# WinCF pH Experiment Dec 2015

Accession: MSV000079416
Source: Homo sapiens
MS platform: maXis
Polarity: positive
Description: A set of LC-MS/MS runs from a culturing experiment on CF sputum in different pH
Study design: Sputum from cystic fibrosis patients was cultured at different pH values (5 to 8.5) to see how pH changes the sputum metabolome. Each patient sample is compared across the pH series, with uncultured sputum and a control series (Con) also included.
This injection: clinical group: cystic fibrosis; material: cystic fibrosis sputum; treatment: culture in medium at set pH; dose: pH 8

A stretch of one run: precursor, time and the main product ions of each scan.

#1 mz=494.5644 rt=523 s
strong (>30%): 494.5646
medium (5-30%): 478.5254 432.3518 420.3035 274.1934 268.3028 236.1022 222.1149 184.0710 145.0981

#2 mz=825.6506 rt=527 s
strong (>30%): 184.0706
medium (5-30%): 425.3460 424.3413 423.3430 185.0762 104.1071
weak (<5%): 648.6284 538.5930 264.2730

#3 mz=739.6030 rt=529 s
strong (>30%): 381.2947 184.0717
medium (5-30%): 737.5896 682.4830 600.5212 599.4907 382.2979 187.0780 186.0762 185.0759

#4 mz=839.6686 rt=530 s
strong (>30%): 184.0708
medium (5-30%): 839.6619 837.6683 837.6339 780.5720 511.5730 339.2857 204.0876 185.0748 184.1217

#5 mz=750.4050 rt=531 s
strong (>30%): 184.0714
medium (5-30%): 711.3839 710.3828 709.3809 606.5545 605.5568 185.0731

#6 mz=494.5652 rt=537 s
strong (>30%): 494.5651
medium (5-30%): 492.4151 478.5325 476.4407 283.3272 283.2335 245.0592 228.2017 184.0725 113.9749

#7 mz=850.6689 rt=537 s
strong (>30%): 184.0718
medium (5-30%): 850.6639 185.0751
weak (<5%): 686.6625 626.4543 291.1492 129.0685 126.0577

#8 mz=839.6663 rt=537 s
strong (>30%): 184.0715
medium (5-30%): 839.6619 837.6690 837.6298 780.4503 779.6283 538.6253 333.2235 292.2402 185.0751

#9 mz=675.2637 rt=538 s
strong (>30%): 675.2628
medium (5-30%): 534.5042 408.1310 407.1398 311.2506 207.1189 184.0714 181.0854 143.1032 138.0991

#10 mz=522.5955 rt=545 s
strong (>30%): 522.5944
medium (5-30%): 520.5814 464.5157 328.2919 284.2514 268.2967 221.1115 184.0710 175.1031 173.0912

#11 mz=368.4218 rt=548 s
strong (>30%): 368.4242
medium (5-30%): 366.3030 326.3266 324.3271 265.2612 264.2684 244.0708 227.1323 184.0694 109.1007

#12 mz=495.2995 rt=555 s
strong (>30%): 495.2983
medium (5-30%): 493.4037 493.3512 492.3996 478.5399 387.8848 363.2091 249.1341 137.1430 133.0864

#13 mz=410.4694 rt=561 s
strong (>30%): 410.4679
medium (5-30%): 265.2721 264.2651 242.2796 204.1479 189.1171 186.2169 184.0711 124.9933 109.1043

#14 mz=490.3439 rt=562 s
strong (>30%): 417.2531 361.1928
medium (5-30%): 473.3126 418.2577 370.2627 363.1890 362.1981 361.2581 305.1299 137.1380

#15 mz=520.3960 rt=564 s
strong (>30%): 520.3963 254.2451
medium (5-30%): 518.4161 286.3132 267.1549 255.2504 184.0739 149.0218 131.1546 97.0958

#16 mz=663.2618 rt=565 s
strong (>30%): 523.4722
medium (5-30%): 643.3101 621.2990 565.2394 524.4702 350.2405 340.3115 336.2148 325.2803 100.0800

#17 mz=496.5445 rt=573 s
strong (>30%): 496.5439 494.5647 254.2463
medium (5-30%): 478.5357 282.3130 272.2924 272.2586 268.2961 255.2482 244.2640

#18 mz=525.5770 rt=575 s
strong (>30%): 525.5816 523.6009 522.5965 506.5692
medium (5-30%): 523.5467 507.5464 282.3134 268.2995 261.9143 132.1081

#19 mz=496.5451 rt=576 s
strong (>30%): 496.5436 494.5674
medium (5-30%): 478.5296 436.4902 272.2910 268.2950 254.2860 254.2474 242.2787 240.2646

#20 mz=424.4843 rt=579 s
strong (>30%): 424.4878
medium (5-30%): 308.3359 265.2589 214.1031 199.1379 188.0720 186.1414 184.0993 172.1615 125.0132

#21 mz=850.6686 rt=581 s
strong (>30%): 184.0709
medium (5-30%): 848.6734 848.6395 782.5746 760.6008 511.5567 510.5607 509.5785 508.5532 185.0689

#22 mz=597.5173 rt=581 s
strong (>30%): 341.2774 323.2672 115.0844
medium (5-30%): 372.3339 359.2924 305.2519 168.0621 151.0605 121.0945 116.0764

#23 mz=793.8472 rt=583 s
strong (>30%): 509.5466 508.5454 184.0723
medium (5-30%): 791.5579 725.5590 649.5068 510.5543 482.5382 185.0753 146.9776

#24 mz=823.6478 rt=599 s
strong (>30%): 823.6515 184.0728
medium (5-30%): 764.6013 569.4462 522.5954 483.5444 367.3401 314.3076 273.1681 185.0773

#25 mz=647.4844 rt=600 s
strong (>30%): 264.2654
medium (5-30%): 647.4894 645.6066 644.5870 630.6196 283.2805 282.2762 265.2725 252.2612 138.0952

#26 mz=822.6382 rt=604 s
strong (>30%): 822.6430 184.0711
medium (5-30%): 761.5887 551.4525 522.5914 510.5640 508.5405 482.5231 438.5114 185.0753

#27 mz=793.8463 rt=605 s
strong (>30%): 509.5456 508.5431 184.0721
medium (5-30%): 738.5312 653.5531 522.6008 510.5490 438.5044 185.0757 164.0061

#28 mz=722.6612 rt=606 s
strong (>30%): 666.4805 578.5176 184.0716
medium (5-30%): 722.6608 718.8041 667.4963 579.5292 577.5166 543.4919 542.4922

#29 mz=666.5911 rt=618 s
strong (>30%): 666.5933
medium (5-30%): 664.6072 482.5327 381.1956 341.0299 267.2680 258.2839 148.0869 125.0937 124.0899

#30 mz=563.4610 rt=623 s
strong (>30%): 563.4680 561.4123 520.5823 503.4256 286.3007 282.3126
medium (5-30%): 502.4247 501.4258 268.2997 149.0250

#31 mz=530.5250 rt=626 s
strong (>30%): 530.5240 528.5391
medium (5-30%): 489.4116 284.3111 272.2867 264.2639 253.0647 156.1354 132.0962 124.0833

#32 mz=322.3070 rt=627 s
strong (>30%): 322.3059
medium (5-30%): 320.2831 278.9499 232.1624 223.1375 215.0023 146.0955 138.0947 132.0573 109.1042

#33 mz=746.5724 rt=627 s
strong (>30%): 667.2350 605.5449 184.0722
medium (5-30%): 743.5765 708.2644 668.2371 606.5596 604.5294 603.5385 522.5944

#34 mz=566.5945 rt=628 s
strong (>30%): 522.5992 521.5851 520.5836 282.3129
medium (5-30%): 506.5627 286.3147 284.2904 282.2742 255.2840 149.0178

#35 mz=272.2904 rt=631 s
strong (>30%): 230.1351 175.0607 148.0825
medium (5-30%): 189.1182 189.0999 185.1171 174.0207 172.1246 168.9833 107.0597

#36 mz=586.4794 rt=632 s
strong (>30%): 586.4797
medium (5-30%): 584.6084 583.6042 530.4398 527.4496 324.3527 269.1735 258.7195 245.1152 191.1845

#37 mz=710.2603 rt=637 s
strong (>30%): 669.2319 668.2424 667.2332
medium (5-30%): 707.5262 671.2328 670.2274 644.5963 205.1354 189.1095 184.0724

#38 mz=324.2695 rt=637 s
strong (>30%): 324.2700
medium (5-30%): 322.3154 279.2731 229.0508 219.1445 210.1569 153.0858 128.0544 116.0521 99.0136

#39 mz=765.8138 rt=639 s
strong (>30%): 481.5211 480.5109 184.0688 164.0063
medium (5-30%): 725.5007 627.5275 626.4948 522.5842 329.1351 185.0733

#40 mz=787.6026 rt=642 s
strong (>30%): 184.0701
medium (5-30%): 785.6169 785.5766 726.5505 522.5948 185.0764 181.1121 146.9735 139.1430 123.1245

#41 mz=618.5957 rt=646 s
strong (>30%): 618.5936 616.5685 264.2667
medium (5-30%): 521.2147 353.3578 338.3390 337.3378 310.2676 265.2621 136.0861

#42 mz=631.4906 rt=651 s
strong (>30%): 631.4878
medium (5-30%): 629.5831 443.2433 319.2229 282.3138 221.0965 216.9190 152.0860 151.0948 107.0708

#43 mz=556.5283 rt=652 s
strong (>30%): 554.5480 311.2921 270.2744 265.2694 264.2672 252.2662
medium (5-30%): 312.2943 286.3052 282.2739 271.2778

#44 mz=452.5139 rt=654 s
strong (>30%): 452.5136
medium (5-30%): 413.2844 411.3105 254.2808 228.2630 227.2630
weak (<5%): 302.1463 272.3026 244.2655 233.0321

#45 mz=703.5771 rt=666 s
strong (>30%): 184.0721
medium (5-30%): 701.6317 701.5885 700.5946 511.5148 482.5262 466.5258 405.3072 185.0728 174.1549

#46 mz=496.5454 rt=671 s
strong (>30%): 496.5461
medium (5-30%): 494.5608 479.5439 478.5338 282.3163 272.2910 268.2977 258.2736 254.2832 240.2648

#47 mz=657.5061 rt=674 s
strong (>30%): 657.5031 164.0063
medium (5-30%): 655.5435 587.4540 518.4205 317.2051 307.1541 264.2687 124.0850 111.1165

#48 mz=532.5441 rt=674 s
strong (>30%): 532.5395
medium (5-30%): 530.4483 526.0481 411.3745 322.2397 309.3006 256.2452 234.1162 227.1887 140.1482

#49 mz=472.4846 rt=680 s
strong (>30%): 472.4858 470.3780 469.5408
medium (5-30%): 470.5308 470.4228 470.3058 340.3212 339.3287 280.2975 176.0668

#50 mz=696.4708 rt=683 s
strong (>30%): 561.5055 560.4999
medium (5-30%): 694.6351 581.3318 562.5076 560.1793 413.3990 323.2220 187.0889 162.8993

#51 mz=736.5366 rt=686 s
strong (>30%): 663.4614 184.0689
medium (5-30%): 734.5460 733.5687 607.3810 551.3258 525.8719 202.0618 164.0059 145.9940

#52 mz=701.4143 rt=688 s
strong (>30%): 701.4155 184.0720
medium (5-30%): 698.6366 685.4528 663.3372 657.4469 607.3720 561.5103 287.1494 185.0760

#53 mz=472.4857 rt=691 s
strong (>30%): 472.4839
medium (5-30%): 470.3129 469.5366 415.1557 347.1859 303.2442 165.0556 125.0332 109.0984 104.9770

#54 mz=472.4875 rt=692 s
strong (>30%): 472.4834
medium (5-30%): 470.3564 469.3224 390.3875 382.4274 242.2793 229.1113 227.2465 177.1138 116.0624

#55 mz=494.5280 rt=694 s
strong (>30%): 494.5294 492.5474
medium (5-30%): 478.5376 450.4962 272.2974 270.3091 268.2935 254.2807 244.2617 111.1130

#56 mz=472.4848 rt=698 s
strong (>30%): 472.4834 470.3760
medium (5-30%): 469.5449 428.2552 398.2935 305.2238 288.1830 253.1001 150.1385 118.0839

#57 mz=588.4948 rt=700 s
strong (>30%): 588.4866
medium (5-30%): 586.5714 586.5109 585.4599 409.2092 395.2284 373.2442 338.9845 309.3245 254.2582

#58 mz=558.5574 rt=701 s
strong (>30%): 558.5567
medium (5-30%): 556.5881 556.5580 540.3062 303.2718 282.2842 213.1124 158.9679 137.1290 124.0903

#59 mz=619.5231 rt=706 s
strong (>30%): 619.5236 616.5831
medium (5-30%): 617.6017 616.5387 559.4966 557.4545 308.2806 282.2668 268.2640 264.2672

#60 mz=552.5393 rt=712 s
strong (>30%): 550.6265 492.5459 282.2780 264.2680
medium (5-30%): 494.5572 493.5518 282.3112 265.2706 254.2842 252.2685

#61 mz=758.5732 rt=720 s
strong (>30%): 184.0717
medium (5-30%): 756.6821 755.4524 719.5059 687.6013 551.5145 315.1888 185.0739 175.0140 124.9955

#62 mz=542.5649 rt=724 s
strong (>30%): 542.5620 540.5577 539.5941
medium (5-30%): 521.5897 286.3062 284.2926 283.3161 282.3071 258.2762 121.0712

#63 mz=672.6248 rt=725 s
strong (>30%): 672.6300
medium (5-30%): 670.5274 669.4977 600.5123 310.3019 278.9642 140.0849 139.0727 138.1062 137.1067

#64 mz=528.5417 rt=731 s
strong (>30%): 528.5433 526.5769 525.5732
medium (5-30%): 526.5393 508.5484 413.2495 286.3154 118.0817 111.1100 109.0982

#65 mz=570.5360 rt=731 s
strong (>30%): 312.2928 311.2879
medium (5-30%): 570.5417 522.5746 464.5245 300.2865 286.3075 284.3148 254.2833 124.0764

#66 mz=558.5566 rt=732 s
strong (>30%): 558.5575
medium (5-30%): 556.5678 556.4879 555.5589 518.5253 516.5083 375.3799 167.0973 124.0858 123.0340

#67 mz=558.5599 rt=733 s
strong (>30%): 558.5610
medium (5-30%): 556.5812 555.5703 555.4865 513.4633 480.5495 387.2325 259.2898 239.0999 169.1239

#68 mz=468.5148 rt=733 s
strong (>30%): 468.5164 466.5344
medium (5-30%): 465.5294 451.5007 450.5088 254.2803 242.2892 240.2659 124.0553 111.0906

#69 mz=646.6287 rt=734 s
strong (>30%): 282.2776 264.2672
medium (5-30%): 646.6289 644.6155 643.5801 536.5696 192.1071 153.1108 150.0831 124.0840

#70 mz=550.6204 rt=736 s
strong (>30%): 550.6202 494.5707 492.5491 282.3132 270.3144
medium (5-30%): 507.5709 506.5714 284.2911 268.3017 149.0586

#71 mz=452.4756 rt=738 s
strong (>30%): 452.4784
medium (5-30%): 315.1868 295.3292 253.1115 240.2673 228.2208 191.0983 181.0844 165.0139 144.1340

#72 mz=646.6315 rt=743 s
strong (>30%): 264.2685
medium (5-30%): 646.6285 644.6090 632.6264 495.5659 380.3857 368.3963 282.2789 144.0803 124.0873

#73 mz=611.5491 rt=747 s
strong (>30%): 611.5483
medium (5-30%): 609.6066 608.5930 574.6722 311.2877 278.2915 264.2694 243.9286 238.2738 137.0470

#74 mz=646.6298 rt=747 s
strong (>30%): 646.6335 282.2823 264.2649
medium (5-30%): 643.5526 577.4730 494.5872 349.1902 292.3043 173.1679 126.0850

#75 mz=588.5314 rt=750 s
strong (>30%): 588.5273 325.3175 308.2957 307.3028
medium (5-30%): 586.5319 585.5989 585.5235 435.2318 326.3293 309.2940

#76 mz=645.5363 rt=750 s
strong (>30%): 645.5427 643.5161 524.6243 494.5717 390.2489 252.0795 148.0849 125.0775 121.0728 110.0721

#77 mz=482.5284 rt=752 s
strong (>30%): 482.5267 480.5501 254.2805
medium (5-30%): 465.5309 464.5188 464.5063 258.2780 240.2622 228.2337 139.0819

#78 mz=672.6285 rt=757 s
strong (>30%): 672.6274
medium (5-30%): 545.4443 495.5775 347.2557 325.2733 292.3114 205.0361 149.0886 124.0877 97.0667

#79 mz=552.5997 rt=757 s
strong (>30%): 550.6170 534.5613 506.5675 494.5709 492.5522 282.3152 268.3001 265.2697 256.2587 254.2820

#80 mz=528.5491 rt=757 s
strong (>30%): 528.5522 526.5787 525.5806 508.5739 283.3228
medium (5-30%): 411.4184 268.2986 254.2788 178.0915 110.1017

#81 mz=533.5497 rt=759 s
strong (>30%): 533.5447 530.5620 529.3459 518.5842 489.8485 293.2469 282.2809 270.3110 269.2992 268.2944

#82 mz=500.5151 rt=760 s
strong (>30%): 500.5148 497.5735
medium (5-30%): 498.5757 321.2516 273.3013 272.3142 255.2844 226.9518 183.0618 177.1606

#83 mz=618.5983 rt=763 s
strong (>30%): 618.5988
medium (5-30%): 616.5726 559.5067 495.5890 494.5731 377.2578 322.2471 282.2745 264.2610 109.0754

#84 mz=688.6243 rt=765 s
strong (>30%): 688.6281 686.6367
medium (5-30%): 686.5300 686.4388 619.5225 588.4455 547.4650 186.1530 135.0817 122.0377

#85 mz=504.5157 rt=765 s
strong (>30%): 504.5131
medium (5-30%): 502.5258 502.4677 501.5254 323.1772 256.2624 169.0878 148.0929 123.0830 97.1041

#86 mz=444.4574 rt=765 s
strong (>30%): 444.4529
medium (5-30%): 442.3631 387.1310 378.2179 341.2454 295.1509 202.1658 184.9723 167.9935 161.1415

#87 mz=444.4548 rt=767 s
strong (>30%): 444.4550
medium (5-30%): 402.3081 396.2820 325.2708 255.1227 241.0248 215.1580 175.0748 165.1352 112.8976

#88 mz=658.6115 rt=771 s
strong (>30%): 658.6160
medium (5-30%): 656.5705 347.2597 221.2180 216.9281 190.1030 181.0773 149.0809 136.0046 125.1265

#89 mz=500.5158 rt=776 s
strong (>30%): 500.5176 497.5742
medium (5-30%): 498.5665 498.4365 279.1660 207.0669 177.1266 135.0046 125.0840 120.0707

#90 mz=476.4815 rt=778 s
strong (>30%): 476.4793
medium (5-30%): 437.3125 429.3423 270.9802 224.1074 177.1611 175.1216 155.1439 132.0989 111.0777

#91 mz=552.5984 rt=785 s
strong (>30%): 550.6257 550.6127 494.5608 493.5491 492.5431 282.3132 268.3018 254.2819
medium (5-30%): 534.5628 532.5467

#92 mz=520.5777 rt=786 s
strong (>30%): 520.5770
medium (5-30%): 518.5648 506.5718 464.5208 296.3316 282.3087 268.2938 264.2644 263.2403 135.0876

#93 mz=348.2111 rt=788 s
strong (>30%): 230.1387 148.0838
medium (5-30%): 248.1477 231.1414 207.1309 206.1388 183.1428 160.0926 112.8951 106.0284

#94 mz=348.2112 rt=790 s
strong (>30%): 231.1429 230.1380 148.0856
medium (5-30%): 317.1316 249.1506 191.0701 179.1851 159.0402 149.0876 96.9193

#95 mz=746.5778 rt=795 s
strong (>30%): 184.0716
medium (5-30%): 607.5560 605.5512 604.5341 603.5338 263.2326 185.0737 125.0000
weak (<5%): 606.5492 124.0881

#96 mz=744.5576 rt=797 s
strong (>30%): 603.5372 184.0721
medium (5-30%): 741.5419 606.5493 605.5465 604.5400 602.5141 601.5031 339.2890 204.0880

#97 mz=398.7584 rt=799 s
strong (>30%): 337.2023 319.1924
medium (5-30%): 357.2304 355.2070 339.2154 320.2000 264.2658 255.9958 184.0692 163.0148

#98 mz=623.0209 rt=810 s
strong (>30%): 543.0403 539.9901 538.7682 524.7136 504.3549 470.7794 454.9595 379.4156 184.0641 142.0895

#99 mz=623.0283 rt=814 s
strong (>30%): 623.0271 540.0075
medium (5-30%): 480.9792 477.9871 476.9722 476.7986 456.7550 445.7586 328.3893 313.2150
